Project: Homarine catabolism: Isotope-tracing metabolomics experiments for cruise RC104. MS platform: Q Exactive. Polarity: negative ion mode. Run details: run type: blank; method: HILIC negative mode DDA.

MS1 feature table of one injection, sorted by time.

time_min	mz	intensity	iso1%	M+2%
23.95	147.0189	4.6e4	-	-
23.95	203.0931	3.9e4	-	-
23.95	234.0992	3.4e4	-	-
23.95	175.0254	3.4e4	-	-
23.95	149.0823	3.3e4	-	-
23.95	134.0542	3.2e4	-	-
23.95	237.0626	2.7e4	-	-
23.95	109.9983	2.4e4	-	-
23.96	188.9536	6.3e4	-	-
23.96	99.0071	5.8e4	-	-
23.96	219.0883	5.8e4	-	-
23.96	186.0513	4.0e4	-	-
23.96	64.0054	4.0e4	-	-
23.96	82.0479	3.2e4	-	-
23.96	204.0771	2.9e4	-	-
23.96	229.0728	2.6e4	-	-
23.98	173.9767	3.6e4	-	-
23.98	158.0714	3.1e4	-	-
23.99	93.0193	5.4e4	-	-
23.99	226.0729	4.6e4	-	-
23.99	128.0090	4.2e4	-	-
23.99	148.0618	3.7e4	-	-
23.99	94.0366	3.3e4	-	-
23.99	119.0432	3.3e4	-	-
23.99	61.0257	3.3e4	-	-
23.99	143.0702	3.1e4	-	-
23.99	94.0115	3.0e4	-	-
24.01	398.8692	6.0e4	-	-
24.01	214.0726	5.6e4	-	-
24.01	236.0785	5.0e4	-	-
24.01	345.8873	3.8e4	-	-
24.01	61.0024	3.3e4	-	-
24.01	162.0492	2.4e4	-	-
24.01	259.0946	2.3e4	-	-
24.03	238.9483	6.1e4	-	-
24.03	125.0538	4.0e4	-	-
24.03	85.9984	3.8e4	-	-
24.03	304.9201	3.5e4	-	-
24.03	353.8764	3.3e4	-	-
24.03	136.0393	3.2e4	-	-
24.03	145.0145	3.0e4	-	-
24.04	211.2791	5.5e4	-	-
24.04	212.8743	5.3e4	-	-
24.04	280.9053	4.0e4	-	-
24.04	145.0244	3.8e4	-	-
24.04	137.0709	3.7e4	-	-
24.04	178.0725	3.7e4	-	-
24.06	107.0367	5.8e4	-	-
24.06	84.0208	5.7e4	-	-
24.06	231.0883	5.2e4	-	-
24.06	163.0252	4.1e4	-	-
24.08	161.0823	5.2e4	-	-
24.08	185.0559	3.6e4	-	-
24.09	244.0837	5.6e4	-	-
24.09	124.0585	4.3e4	-	-
24.09	89.0343	4.0e4	-	-
24.09	300.8942	2.8e4	-	-
24.11	106.0159	7.7e4	-	-
24.11	63.9994	4.5e4	-	-
24.11	155.0088	3.4e4	-	-
24.13	161.0347	3.9e4	-	-
24.13	247.0833	3.4e4	-	-
24.13	211.0830	3.1e4	-	-
24.15	165.0659	4.7e4	-	-
24.17	206.9367	6.4e4	-	-
24.17	82.0160	5.7e4	-	-
24.17	109.9983	4.0e4	-	-
24.17	105.0183	3.8e4	-	-
24.17	151.0333	3.5e4	-	-
24.17	111.0381	3.2e4	-	-
24.19	61.0360	7.7e4	-	-
24.19	176.0821	5.0e4	-	-
24.19	184.0356	4.2e4	-	-
24.19	201.0411	3.7e4	-	-
24.20	112.0266	8.4e4	-	-
24.20	228.0885	6.9e4	-	-
24.20	108.0384	6.4e4	-	-
24.20	147.0553	6.0e4	-	-
24.20	158.0463	5.7e4	-	-
24.20	101.9820	5.2e4	-	-
24.20	108.0078	4.7e4	-	-
24.20	152.0819	3.9e4	-	-
24.22	99.0069	6.9e4	-	-
24.22	107.0112	6.3e4	-	-
24.22	115.0025	6.1e4	-	-
24.22	206.0677	5.8e4	-	-
24.22	164.0569	4.3e4	-	-
24.22	130.0498	4.3e4	-	-
24.24	151.0251	7.6e4	-	-
24.24	109.0224	7.2e4	-	-
24.24	230.9237	6.8e4	-	-
24.24	220.9500	5.7e4	-	-
24.24	145.0396	5.6e4	-	-
24.24	140.0535	4.2e4	-	-
24.25	148.0142	7.4e4	-	-
24.25	179.0454	7.4e4	-	-
24.25	124.0028	7.3e4	-	-
24.25	183.0515	5.0e4	-	-
24.25	181.0611	4.1e4	-	-
24.25	121.9984	4.1e4	-	-
